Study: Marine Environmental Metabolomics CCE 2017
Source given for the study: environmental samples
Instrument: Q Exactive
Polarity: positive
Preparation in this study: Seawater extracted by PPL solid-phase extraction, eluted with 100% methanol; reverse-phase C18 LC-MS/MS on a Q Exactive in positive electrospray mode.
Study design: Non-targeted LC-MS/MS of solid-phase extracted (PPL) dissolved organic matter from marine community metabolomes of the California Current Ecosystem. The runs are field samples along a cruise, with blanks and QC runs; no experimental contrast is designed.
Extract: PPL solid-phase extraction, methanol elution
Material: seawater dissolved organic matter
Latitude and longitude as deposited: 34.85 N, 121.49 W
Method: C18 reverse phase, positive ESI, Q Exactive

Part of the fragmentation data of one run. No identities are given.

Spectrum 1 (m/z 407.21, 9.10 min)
strong (>30%): 105.070 109.065 119.086 171.117 199.112 269.154 315.160 329.175 375.181 407.208

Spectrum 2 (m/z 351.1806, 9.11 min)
strong (>30%): 235.133 259.133 273.149 319.154 351.179
medium (5-30%): 171.117 203.107 219.101 333.173 333.204

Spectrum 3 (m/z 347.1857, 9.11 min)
strong (>30%): 255.175 301.180 347.185
medium (5-30%): 157.101 159.117 183.117 283.169 287.164 315.159 329.175

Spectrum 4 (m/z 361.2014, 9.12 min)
strong (>30%): 283.169 311.163 329.175 361.201
medium (5-30%): 107.085 241.121 269.154 301.143 329.139 343.191

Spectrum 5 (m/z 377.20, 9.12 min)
strong (>30%): 377.195
medium (5-30%): 107.086 145.102 157.102 285.148 299.164 317.175 327.160 345.170 359.185

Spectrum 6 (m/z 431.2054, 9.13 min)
strong (>30%): 431.211
medium (5-30%): 93.070 95.086 107.086 109.065 133.101 135.080 145.101 399.180 413.235

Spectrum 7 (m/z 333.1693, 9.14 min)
strong (>30%): 333.168
medium (5-30%): 95.049 107.086 157.102 185.133 213.127 241.123 273.149 315.159 315.196

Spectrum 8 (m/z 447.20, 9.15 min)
strong (>30%): 447.199
medium (5-30%): 93.070 105.070 107.086 109.065 121.101 133.101 159.117 415.174 429.228

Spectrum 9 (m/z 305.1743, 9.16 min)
strong (>30%): 163.076 287.164 305.174
medium (5-30%): 107.086 157.101 159.117 171.117 213.091 245.153 259.170

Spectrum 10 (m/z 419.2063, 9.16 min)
strong (>30%): 419.207
medium (5-30%): 93.070 95.086 107.086 119.086 121.101 133.102 159.117 276.269 387.180

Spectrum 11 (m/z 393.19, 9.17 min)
strong (>30%): 393.191
medium (5-30%): 105.070 121.065 133.102 171.117 209.133 255.138 283.132 315.159 361.164

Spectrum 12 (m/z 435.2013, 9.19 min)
strong (>30%): 435.203
medium (5-30%): 93.070 119.086 126.128 133.101 135.081 157.102 161.096 171.117 276.269

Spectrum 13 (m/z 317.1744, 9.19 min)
strong (>30%): 317.174
medium (5-30%): 107.086 157.101 159.117 171.118 197.133 257.153 271.169 299.164 299.200

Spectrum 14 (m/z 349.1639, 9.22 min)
strong (>30%): 349.163
medium (5-30%): 119.086 157.101 201.127 229.122 271.169 285.185 289.142 289.179 331.191

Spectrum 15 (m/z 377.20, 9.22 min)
strong (>30%): 377.195
medium (5-30%): 107.085 257.153 281.155 285.149 299.165 317.176 345.171 345.208 359.186

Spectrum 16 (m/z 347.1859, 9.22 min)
strong (>30%): 347.185
medium (5-30%): 107.086 119.086 145.102 227.144 269.154 287.164 301.180 315.159 329.175

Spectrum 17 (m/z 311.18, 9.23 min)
strong (>30%): 209.118 237.112
medium (5-30%): 153.055 191.107 255.123 293.175
weak (<5%): 111.044

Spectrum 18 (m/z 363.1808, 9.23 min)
strong (>30%): 363.179
medium (5-30%): 157.102 171.117 197.133 271.134 285.149 303.158 331.154 345.173 345.203

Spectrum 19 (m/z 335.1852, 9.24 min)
strong (>30%): 119.086 159.117 187.112 243.138 257.154 275.165 285.149 303.159 317.175 335.185

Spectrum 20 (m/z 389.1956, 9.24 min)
strong (>30%): 389.194
medium (5-30%): 93.070 107.085 145.101 183.117 297.149 345.241 357.169 371.181 371.223

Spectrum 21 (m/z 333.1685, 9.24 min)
strong (>30%): 333.168
medium (5-30%): 95.049 109.065 171.117 185.132 213.128 241.123 259.133 287.201 315.196

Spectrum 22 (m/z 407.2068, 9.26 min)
strong (>30%): 407.208
medium (5-30%): 95.086 119.086 133.102 145.101 255.139 315.159 329.176 357.171 375.180

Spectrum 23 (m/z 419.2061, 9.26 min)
strong (>30%): 419.206
medium (5-30%): 95.086 107.086 109.101 119.086 157.102 161.096 267.139 281.154 341.176

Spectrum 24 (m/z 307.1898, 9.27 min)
strong (>30%): 307.190
medium (5-30%): 119.086 159.117 187.112 231.139 243.174 261.185 271.169 288.196 289.180

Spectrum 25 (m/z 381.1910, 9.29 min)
strong (>30%): 95.086 133.101 145.101 187.112 215.107 229.123 243.138 257.117 271.134 303.159

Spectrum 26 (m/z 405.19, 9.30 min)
strong (>30%): 405.189
medium (5-30%): 93.070 107.086 119.086 299.164 313.143 327.196 373.164 373.202 387.218

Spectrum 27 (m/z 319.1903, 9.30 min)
strong (>30%): 171.117 273.185 301.180 319.190
medium (5-30%): 107.086 157.101 159.117 199.112 213.127 259.170

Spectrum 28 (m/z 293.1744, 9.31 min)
strong (>30%): 219.138 293.174
medium (5-30%): 119.086 173.096 173.133 177.091 215.143 233.153 261.148 275.165

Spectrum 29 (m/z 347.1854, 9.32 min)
strong (>30%): 347.185
medium (5-30%): 171.117 185.132 209.132 269.154 283.169 287.164 301.180 315.158 329.175

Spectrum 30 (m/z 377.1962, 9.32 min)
strong (>30%): 345.134 377.195
medium (5-30%): 119.086 133.101 197.132 211.113 285.148 299.164 345.171 359.185

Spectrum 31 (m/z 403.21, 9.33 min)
strong (>30%): 403.211
medium (5-30%): 107.086 119.086 133.102 149.097 157.102 159.117 169.101 325.181 385.202

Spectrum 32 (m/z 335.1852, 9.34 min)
strong (>30%): 93.070 95.086 105.070 111.081 139.076 171.102 257.153 303.159 335.184
medium (5-30%): 107.086

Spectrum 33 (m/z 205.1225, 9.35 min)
strong (>30%): 205.123
medium (5-30%): 107.086 119.086 131.086 145.101 159.117 163.112 187.112
weak (<5%): 95.049 177.128

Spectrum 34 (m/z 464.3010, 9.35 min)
strong (>30%): 106.050 107.086 109.101 121.101 135.117 151.112 159.117 171.117 428.280 446.291

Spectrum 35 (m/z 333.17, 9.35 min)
strong (>30%): 333.168
medium (5-30%): 95.049 109.065 119.086 169.086 171.117 213.128 255.138 301.142 315.196

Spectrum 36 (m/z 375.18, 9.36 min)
strong (>30%): 375.179
medium (5-30%): 119.086 159.117 171.117 209.133 255.137 297.149 297.185 343.154 357.207

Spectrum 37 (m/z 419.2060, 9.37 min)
strong (>30%): 419.205
medium (5-30%): 95.049 105.070 107.086 109.101 157.102 159.117 229.123 281.153 387.181

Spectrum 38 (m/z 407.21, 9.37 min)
strong (>30%): 407.207
medium (5-30%): 107.086 119.085 133.102 157.101 171.117 187.112 269.154 329.174 375.181

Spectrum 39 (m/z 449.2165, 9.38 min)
strong (>30%): 285.149 417.191
medium (5-30%): 95.086 107.086 119.086 121.101 133.101 331.155 399.178 447.347

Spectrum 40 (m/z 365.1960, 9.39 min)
strong (>30%): 119.086 173.133 315.159 365.195
medium (5-30%): 105.070 107.086 159.117 171.117 185.133 347.185

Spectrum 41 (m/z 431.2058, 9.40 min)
strong (>30%): 431.208
medium (5-30%): 95.086 107.086 109.065 119.086 121.102 133.102 143.086 147.118 399.181

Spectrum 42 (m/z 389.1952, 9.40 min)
strong (>30%): 389.195
medium (5-30%): 81.070 107.086 109.065 127.075 145.101 151.076 353.172 357.170 371.185

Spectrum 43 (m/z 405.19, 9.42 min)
strong (>30%): 405.189
medium (5-30%): 95.086 109.101 121.101 133.101 157.101 171.117 327.160 373.163 387.218

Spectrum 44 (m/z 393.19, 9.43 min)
strong (>30%): 393.189
medium (5-30%): 81.070 107.086 119.086 121.101 133.102 145.101 301.143 315.158 361.164

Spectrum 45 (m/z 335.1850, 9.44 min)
strong (>30%): 107.086 303.159 335.184
medium (5-30%): 119.086 145.101 215.108 229.123 243.138 257.154 317.174

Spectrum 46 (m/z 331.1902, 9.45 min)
strong (>30%): 313.180 331.189
medium (5-30%): 107.086 145.102 157.102 183.117 193.086 271.133 271.168 285.185

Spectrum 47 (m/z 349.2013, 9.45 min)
strong (>30%): 109.065 145.101 187.112 229.123 243.138 271.169 313.180 317.175 331.191 349.200

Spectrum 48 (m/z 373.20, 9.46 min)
strong (>30%): 373.201
medium (5-30%): 107.085 119.086 131.086 133.101 151.112 306.261 313.141 313.179 355.190

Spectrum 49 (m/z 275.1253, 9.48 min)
strong (>30%): 275.126
medium (5-30%): 119.086 159.117 171.117 187.112 201.128 215.107 215.143 243.137 257.154

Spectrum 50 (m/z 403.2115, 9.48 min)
strong (>30%): 403.211
medium (5-30%): 81.070 95.086 105.070 119.086 121.065 133.101 147.081 269.116 385.198

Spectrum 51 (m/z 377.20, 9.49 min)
strong (>30%): 95.086 119.086 133.101 145.102 157.101 299.164 317.176 327.161 345.170 359.188

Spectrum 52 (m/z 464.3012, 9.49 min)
strong (>30%): 106.050 107.086 109.101 121.101 135.117 151.112 159.117 171.117 428.280 446.291

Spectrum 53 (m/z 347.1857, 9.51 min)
strong (>30%): 347.185
medium (5-30%): 119.086 145.102 157.102 159.117 213.129 269.154 287.164 315.159 329.174

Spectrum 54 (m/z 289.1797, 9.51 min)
strong (>30%): 151.076 231.138 271.169 289.180
medium (5-30%): 159.117 175.076 187.112 215.107 229.122 243.175

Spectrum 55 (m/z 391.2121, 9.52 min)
strong (>30%): 149.024 391.211
medium (5-30%): 107.086 121.101 145.102 157.102 167.035 313.180 359.186 373.201

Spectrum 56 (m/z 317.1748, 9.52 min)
strong (>30%): 317.174
medium (5-30%): 107.086 119.086 133.101 197.133 257.117 257.153 271.169 299.164 299.200

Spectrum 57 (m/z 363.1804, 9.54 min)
strong (>30%): 363.178
medium (5-30%): 271.133 271.169 285.148 303.159 313.143 313.180 331.154 331.191 345.208

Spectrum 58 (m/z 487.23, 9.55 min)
strong (>30%): 487.233
medium (5-30%): 95.086 105.070 107.086 119.086 121.101 133.102 135.081 145.101 447.349

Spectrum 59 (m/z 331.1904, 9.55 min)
strong (>30%): 93.070 313.179 331.190
medium (5-30%): 119.086 133.101 153.091 211.112 253.121 271.170 285.185

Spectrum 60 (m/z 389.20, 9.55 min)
strong (>30%): 95.086 105.070 107.086 109.101 119.086 145.101 213.127 311.164 357.170 371.187

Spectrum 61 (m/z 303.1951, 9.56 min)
strong (>30%): 303.195
medium (5-30%): 84.081 95.086 107.086 119.086 123.081 159.117 243.139 257.154 285.185

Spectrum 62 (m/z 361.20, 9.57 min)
strong (>30%): 361.201
medium (5-30%): 95.086 107.086 119.086 131.086 283.169 301.180 311.164 329.175 343.191

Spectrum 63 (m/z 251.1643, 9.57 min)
strong (>30%): 173.133 219.138
medium (5-30%): 131.086 145.101 191.143 251.163

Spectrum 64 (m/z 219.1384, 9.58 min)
strong (>30%): 131.086 145.101 159.081 159.117 173.133 219.138
medium (5-30%): 119.086 145.065 191.143 201.128

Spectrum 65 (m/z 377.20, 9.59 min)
strong (>30%): 377.194
medium (5-30%): 119.086 145.101 157.102 159.117 239.144 285.149 299.164 345.170 359.186

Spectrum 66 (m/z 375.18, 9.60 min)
strong (>30%): 375.178
medium (5-30%): 107.086 133.101 149.096 159.117 171.118 241.124 255.138 315.158 343.154

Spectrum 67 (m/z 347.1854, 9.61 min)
strong (>30%): 347.184
medium (5-30%): 157.101 171.117 185.096 213.128 227.109 287.164 315.158 329.174 329.211

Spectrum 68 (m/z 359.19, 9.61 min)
strong (>30%): 107.086 119.086 197.132 239.143 267.138 281.154 299.164 313.178 327.159 341.174

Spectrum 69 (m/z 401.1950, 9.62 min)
strong (>30%): 401.194
medium (5-30%): 93.070 107.086 109.065 109.102 119.086 133.101 135.081 145.101 369.167

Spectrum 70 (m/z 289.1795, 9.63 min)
strong (>30%): 201.128 229.123 271.169 289.179
medium (5-30%): 159.117 187.112 215.108 243.174 257.118 275.128

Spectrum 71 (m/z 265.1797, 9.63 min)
strong (>30%): 95.049 205.159 233.154 265.180
medium (5-30%): 121.065 135.081 173.133 187.148 205.123 215.144

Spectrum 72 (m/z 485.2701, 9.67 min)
strong (>30%): 139.016 285.242
medium (5-30%): 95.086 213.053 405.241 485.274
weak (<5%): 81.070 177.031

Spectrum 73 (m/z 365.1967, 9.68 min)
strong (>30%): 107.086 121.102 171.117 213.128 227.144 273.149 287.164 319.190 333.170 365.194

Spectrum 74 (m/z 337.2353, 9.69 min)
strong (>30%): 337.236
medium (5-30%): 107.086 119.086 121.101 133.101 157.102 171.117 175.111 245.118 302.220

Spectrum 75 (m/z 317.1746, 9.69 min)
strong (>30%): 317.174
medium (5-30%): 109.065 183.118 197.133 225.128 239.144 257.154 271.170 299.164 299.201

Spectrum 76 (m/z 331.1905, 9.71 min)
strong (>30%): 331.190
medium (5-30%): 105.070 107.086 119.086 197.132 253.159 271.169 285.185 299.164 313.180

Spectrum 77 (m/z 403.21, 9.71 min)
strong (>30%): 403.210
medium (5-30%): 95.086 99.044 105.070 107.086 119.085 133.102 173.097 371.185 385.199

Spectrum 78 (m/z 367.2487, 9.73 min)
strong (>30%): 95.086 105.070 109.065 109.102 119.086 133.101 145.101 159.117 173.096 173.133

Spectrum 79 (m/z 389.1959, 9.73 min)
strong (>30%): 389.194
medium (5-30%): 93.070 95.086 107.086 109.101 133.101 269.154 297.148 345.205 357.169

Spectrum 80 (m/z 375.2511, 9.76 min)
strong (>30%): 375.253
medium (5-30%): 315.159
weak (<5%): 95.086 109.065 119.086 157.102 187.112 255.139 297.150 343.155

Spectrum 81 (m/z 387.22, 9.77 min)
strong (>30%): 387.216
medium (5-30%): 93.070 107.086 109.065 119.086 121.101 133.101 145.101 355.191 369.206

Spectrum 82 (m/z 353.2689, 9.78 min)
strong (>30%): 85.101 317.247
medium (5-30%): 81.070 95.086 107.086 119.086 133.101 159.117 161.133 185.133

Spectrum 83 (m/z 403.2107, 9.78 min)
strong (>30%): 403.210
medium (5-30%): 95.085 107.086 109.102 119.086 133.101 145.102 147.080 311.163 371.185

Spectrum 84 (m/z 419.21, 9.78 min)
strong (>30%): 419.204
medium (5-30%): 81.070 105.070 109.065 119.086 133.101 149.096 159.117 359.185 387.177

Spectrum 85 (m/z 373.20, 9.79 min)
strong (>30%): 373.200
medium (5-30%): 107.086 119.086 123.081 133.101 157.101 197.133 313.179 341.175 355.190

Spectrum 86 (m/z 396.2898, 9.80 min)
strong (>30%): 93.070 94.065 96.081 121.101 136.076 378.279
medium (5-30%): 107.086 119.086 121.065 188.107

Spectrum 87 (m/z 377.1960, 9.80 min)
strong (>30%): 345.169 377.194
medium (5-30%): 107.086 109.101 119.086 133.101 159.117 257.154 285.149 299.164

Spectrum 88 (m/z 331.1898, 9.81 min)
strong (>30%): 331.189
medium (5-30%): 107.086 157.101 159.116 183.117 211.148 271.169 285.185 299.163 313.179

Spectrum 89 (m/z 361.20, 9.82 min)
strong (>30%): 361.200
medium (5-30%): 81.070 119.086 171.118 269.153 283.169 301.180 311.164 329.137 329.175

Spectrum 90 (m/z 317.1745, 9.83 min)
strong (>30%): 317.173
medium (5-30%): 85.101 95.085 145.101 197.132 243.139 257.154 285.148 299.164 299.200

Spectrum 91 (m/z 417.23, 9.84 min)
strong (>30%): 417.229
medium (5-30%): 81.070 95.086 105.070 107.086 119.086 121.101 133.101 145.101 385.205

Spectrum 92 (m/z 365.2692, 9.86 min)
strong (>30%): 95.086 97.101 109.101 131.086 145.101 159.117 161.133 173.133 185.133 329.247

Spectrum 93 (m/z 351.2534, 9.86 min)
strong (>30%): 119.086 121.101 133.101 145.102 159.117 161.133 171.117 175.149 241.195 259.206

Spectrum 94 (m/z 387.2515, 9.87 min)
strong (>30%): 95.086 119.086 121.101 133.102 157.102 309.185 355.152 355.192 369.207 387.255

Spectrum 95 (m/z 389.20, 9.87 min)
strong (>30%): 93.070 105.070 107.086 119.086 121.101 311.201 329.174 353.160 357.168 371.224

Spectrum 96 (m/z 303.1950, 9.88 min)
strong (>30%): 303.195
medium (5-30%): 95.086 123.081 133.101 151.076 161.096 189.128 207.138 229.122 285.185

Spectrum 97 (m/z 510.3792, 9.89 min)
strong (>30%): 492.369 510.380
medium (5-30%): 104.107 196.134 474.358
weak (<5%): 93.070 184.074

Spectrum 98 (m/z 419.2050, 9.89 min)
strong (>30%): 419.202
medium (5-30%): 81.070 93.070 95.085 109.065 109.101 119.085 121.101 145.101 387.176

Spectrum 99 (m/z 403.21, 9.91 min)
strong (>30%): 403.210
medium (5-30%): 81.070 95.086 105.070 107.086 119.086 133.101 145.101 325.179 371.185

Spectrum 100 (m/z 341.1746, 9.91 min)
strong (>30%): 341.174
medium (5-30%): 95.086 121.101 133.101 145.101 157.102 171.117 199.112 207.102 277.144
